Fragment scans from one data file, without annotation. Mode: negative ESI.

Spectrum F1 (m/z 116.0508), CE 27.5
59.0137 3
71.0503 3
73.0295 48
89.0145 4
99.0088 5
99.9259 100
116.0507 90

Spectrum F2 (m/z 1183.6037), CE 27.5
151.0039 4
226.0273 5
227.0354 2
243.0299 12
254.0223 4
255.0301 9
271.0250 52
272.0321 2
300.0277 62
301.0354 10
505.0990 100

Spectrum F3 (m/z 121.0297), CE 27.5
51.5228 3
70.3283 3
70.3319 6
87.2886 3
93.0344 4
94.0296 4
121.0297 100

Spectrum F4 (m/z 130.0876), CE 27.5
51.5341 1
53.2965 1
55.7041 1
70.2636 2
73.0765 1
84.0817 1
95.3081 1
130.0875 100

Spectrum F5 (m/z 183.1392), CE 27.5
183.1392 100

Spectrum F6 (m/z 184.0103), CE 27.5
58.9132 5
59.0139 21
140.0203 43
141.9997 13
184.0104 100

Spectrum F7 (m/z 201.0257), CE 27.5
59.0139 100
69.0508 2
157.0357 5
159.0154 2
201.0258 10

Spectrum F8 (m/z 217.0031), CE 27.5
59.0139 100
132.9819 3
174.9926 32
217.0031 23

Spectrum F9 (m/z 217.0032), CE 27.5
59.0138 100
132.9821 3
174.9926 29
217.0031 19

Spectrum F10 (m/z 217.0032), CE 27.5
59.0138 100
132.9820 2
174.9926 31
217.0030 21

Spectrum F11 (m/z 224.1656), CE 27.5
52.9405 1
65.0032 5
93.0347 3
108.0092 3
124.9690 2
136.9883 4
137.0245 2
157.0387 2
161.9833 2
176.1964 1
179.9940 1
224.1658 100

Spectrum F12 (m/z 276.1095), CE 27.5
53.0017 54
79.0374 59
106.1120 56
121.0295 90
152.9176 74
194.9279 100
199.9249 56
243.1317 56

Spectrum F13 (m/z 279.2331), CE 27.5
59.0137 1
279.2331 100

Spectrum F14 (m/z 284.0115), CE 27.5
59.0139 2
69.0698 3
99.9894 4
141.9998 100
143.0007 4
184.0104 33
269.0416 2
284.0117 38

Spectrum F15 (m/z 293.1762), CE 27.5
71.0139 7
177.0923 5
192.1158 7
205.1234 7
218.0947 3
220.1470 49
221.1547 100
222.1581 5
236.1055 69
237.1096 4
293.1763 8

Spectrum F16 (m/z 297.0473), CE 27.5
74.9908 5
75.8963 1
89.0429 6
93.0013 2
149.0096 42
150.0098 1
183.0127 5
197.0276 1
206.9959 1
208.9756 1
218.8705 1
223.0285 5
264.9846 20
265.0113 1
265.9851 2
281.0164 4
282.0186 1
282.9948 2
297.0473 100

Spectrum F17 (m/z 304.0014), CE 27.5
59.0138 27
60.0173 3
61.9883 100
159.0152 4
160.0164 12
161.0123 15
161.9631 5
161.9896 21
162.0154 4
202.0272 3
203.0228 3
204.0001 4
304.0008 8

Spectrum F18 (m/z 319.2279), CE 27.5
69.3022 1
319.2278 100

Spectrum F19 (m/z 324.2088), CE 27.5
127.0224 11
129.9156 11
150.1262 9
183.0123 100
184.0206 16
218.7955 9

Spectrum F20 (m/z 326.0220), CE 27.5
140.0205 3
168.9148 3
184.0104 100
185.0119 7

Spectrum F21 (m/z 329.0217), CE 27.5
59.0138 43
61.9884 7
117.0044 8
143.0201 4
159.0151 66
160.0162 4
168.9989 2
170.9789 10
185.0121 5
186.0074 5
186.9859 9
187.0101 100
188.0081 9
201.0256 13
274.9940 3

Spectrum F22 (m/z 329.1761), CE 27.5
118.0300 100
136.0405 8
148.0042 8
152.0355 3
165.0069 5
180.0303 32
195.0538 25
224.0354 3
268.0253 4
283.0488 16
298.0721 82
300.0515 4
315.0750 6
329.1760 21

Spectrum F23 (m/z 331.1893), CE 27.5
59.0139 32
81.0072 2
134.0250 16
181.0375 2
205.1985 2
241.0385 3
249.1862 100
250.1899 9
300.0511 13
312.3614 2
331.1909 39

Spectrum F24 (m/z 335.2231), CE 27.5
303.0598 1
335.2230 100

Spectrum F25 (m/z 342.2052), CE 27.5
65.2082 7
73.2552 8
75.4676 7
132.6701 8
168.8578 8
244.8193 9
342.2053 100

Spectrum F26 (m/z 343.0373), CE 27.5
59.0139 97
157.0357 6
159.0153 3
201.0257 100
202.0272 9

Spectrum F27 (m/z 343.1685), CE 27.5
59.0138 100
195.9154 36
330.4086 40

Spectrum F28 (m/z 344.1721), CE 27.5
51.0113 58
69.5371 54
69.8114 93
69.8148 100
98.2201 95
103.9923 57
184.9607 59
207.3393 61

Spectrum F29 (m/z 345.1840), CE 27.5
109.8647 7
133.0170 38
140.8730 8
148.0044 10
180.0303 24
195.0534 18
240.0295 17
247.0321 8
248.1039 11
284.0199 29
291.1968 26
299.0443 60
309.2077 100
314.0688 53
331.0700 32
343.1563 9

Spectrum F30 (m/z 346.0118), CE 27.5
59.0139 67
60.0172 7
61.0181 2
61.9883 100
159.0330 3
174.9921 2
201.0260 9
202.0275 25
202.9884 5
203.0231 31
203.9828 6
203.9996 36
204.0266 9
205.0011 2

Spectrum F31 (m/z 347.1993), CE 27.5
72.8891 8
96.0672 8
96.9608 8
133.0169 25
134.0210 24
135.0096 8
166.0120 9
180.0303 21
181.0349 15
195.0553 13
196.0577 10
214.0227 11
241.0338 17
285.0232 38
293.2165 9
299.0445 23
300.0470 72
311.2237 43
315.0707 100
317.0499 10
332.0729 32

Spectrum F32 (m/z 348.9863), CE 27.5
59.0138 2
61.9883 100
204.0007 2
205.0016 7
205.9972 8
206.9747 37
207.9757 3

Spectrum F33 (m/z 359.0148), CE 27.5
59.0138 92
157.0359 3
174.9926 26
201.0256 25
202.0277 2
217.0031 100
218.0069 3
359.0150 3

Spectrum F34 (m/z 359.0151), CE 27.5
59.0138 89
123.0090 4
123.0455 3
135.0454 19
138.0325 4
153.0560 5
157.0361 3
167.0350 2
174.9926 24
182.0225 4
197.0456 10
201.0256 23
202.0280 2
217.0031 100
218.0069 3
299.0919 2
359.0179 2

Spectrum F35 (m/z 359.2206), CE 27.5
59.0139 25
277.2174 100
278.2209 12
359.2205 17

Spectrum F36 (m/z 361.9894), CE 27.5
59.0139 57
60.0172 8
61.0181 2
61.9884 100
174.9927 7
175.9961 5
178.9855 5
201.0258 6
203.0229 4
203.9822 8
204.0014 3
204.0271 5
217.0031 19
218.0066 23
219.0085 7
219.9779 53
219.9984 3
220.9964 20

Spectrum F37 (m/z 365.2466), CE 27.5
54.0845 75
70.7602 100
86.1699 66
218.5902 65
309.0768 70
321.7900 74

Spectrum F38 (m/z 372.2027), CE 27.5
61.9882 100
62.5811 47
102.5162 44
117.7741 43
254.8465 48

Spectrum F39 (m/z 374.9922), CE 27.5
59.0138 67
174.9926 28
217.0031 100
218.0063 4
374.9924 4

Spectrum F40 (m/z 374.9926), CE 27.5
59.0138 73
132.9823 2
174.9926 31
217.0031 100
218.0064 4
374.9937 5

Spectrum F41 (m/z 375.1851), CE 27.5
74.9908 2
159.0849 12
161.0647 3
209.0133 2
277.0762 2
291.0913 99
292.0928 13
357.1377 2
359.1538 100
360.1555 15
375.1830 3

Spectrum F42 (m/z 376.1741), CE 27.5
61.9884 100
291.1958 3
376.1733 3

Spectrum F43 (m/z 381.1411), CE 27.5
59.9671 3
61.0588 2
74.9908 18
91.0222 46
93.0012 14
140.8242 2
159.0848 100
160.0871 7
161.0640 14
299.2330 2

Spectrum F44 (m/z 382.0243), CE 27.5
133.0172 5
134.0249 100
135.0284 3
226.0512 5
227.0348 2
270.0410 69
271.0446 5
300.0518 3
302.0673 56
303.0712 5
382.0240 12

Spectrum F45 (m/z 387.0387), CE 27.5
59.0139 100
85.0046 4
103.0151 72
141.0173 2
184.0111 2
199.9886 2
201.0259 26
202.0286 3
245.0267 38
246.0282 4

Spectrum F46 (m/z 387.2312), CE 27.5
53.0672 90
57.1022 79
71.3840 95
91.2878 98
92.3471 100
118.5965 81
172.6492 91
176.1783 88
228.3561 100
260.7678 100

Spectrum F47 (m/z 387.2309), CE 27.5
59.0139 41
69.9287 100
71.9802 30
138.1573 28
194.9123 32
385.3301 41

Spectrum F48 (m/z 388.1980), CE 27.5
55.7412 3
60.7713 4
61.9884 100
67.2321 3
70.2801 9
86.3711 3
98.2247 4
104.4293 4
270.8554 4

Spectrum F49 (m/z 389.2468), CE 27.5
58.9091 96
86.0433 82
167.1452 87
252.2561 100

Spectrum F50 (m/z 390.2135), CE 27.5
59.0136 11
61.9883 88
65.0033 18
109.0294 7
110.0010 26
132.0292 6
134.0253 12
136.0406 21
136.9886 9
137.9961 14
153.0195 49
164.9833 74
165.0065 15
178.0150 19
180.0064 18
180.0303 96
181.0339 8
195.0540 100
300.0513 14
332.0755 7
358.0581 14
375.0599 15

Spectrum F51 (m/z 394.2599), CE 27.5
55.0144 77
96.9598 98
114.0666 78
226.0615 92
267.9397 100
382.1607 90

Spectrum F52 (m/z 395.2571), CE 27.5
59.0139 100
110.0394 71
230.0824 99
395.2538 82

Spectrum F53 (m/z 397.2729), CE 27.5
51.9281 27
59.0138 100
85.0295 57
96.9601 41
97.0827 34
381.2845 48
397.2728 58

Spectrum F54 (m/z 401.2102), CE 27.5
64.0455 18
118.0299 32
121.0296 100
284.0563 19
313.0724 37
341.1039 18
372.1535 19
380.9380 18

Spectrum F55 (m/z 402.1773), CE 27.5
61.9884 100

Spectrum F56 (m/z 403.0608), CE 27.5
162.9973 10
164.9892 4
171.0201 3
172.0282 4
189.9845 5
205.0079 100
206.0111 6
270.0113 4
284.0024 5
285.0067 2
285.0376 2
313.0049 5
356.0112 5
371.0344 29
372.0382 3
403.0611 11

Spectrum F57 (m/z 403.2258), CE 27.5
61.9883 7
94.9251 100
127.8255 4
164.8363 6
221.1167 6
289.1798 6
307.1925 9
318.0862 4
329.1729 9
367.1448 5

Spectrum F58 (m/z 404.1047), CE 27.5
61.9883 100

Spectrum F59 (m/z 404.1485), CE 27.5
59.0136 9
61.9884 100
72.8991 8
204.0031 8
274.2349 9

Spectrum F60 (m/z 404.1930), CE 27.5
50.2803 4
61.9884 100
71.1301 5
98.2261 13
98.8637 4
115.8053 4
150.5823 4
228.7108 6
267.6827 4
330.3227 5
375.6355 4

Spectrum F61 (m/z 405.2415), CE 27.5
59.0138 73
61.9882 100
94.9253 70
96.9599 72
111.9089 55
129.8507 55
361.2396 60

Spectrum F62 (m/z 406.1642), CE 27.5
61.9884 100
70.9765 11
78.9590 22
108.0221 14
297.3033 8
312.0895 20
349.1001 21
367.4310 8

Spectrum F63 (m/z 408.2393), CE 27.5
59.0136 18
61.9884 18
69.0650 100
99.9259 39
101.0594 11
115.0632 12
116.9285 52
137.0983 14
150.0286 15

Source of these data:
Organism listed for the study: Aconitum carmichaelii
Acquired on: Q Exactive
Title: Reference metabolome of Aconitum carmichaelii, several tissues, redundant spectra removed
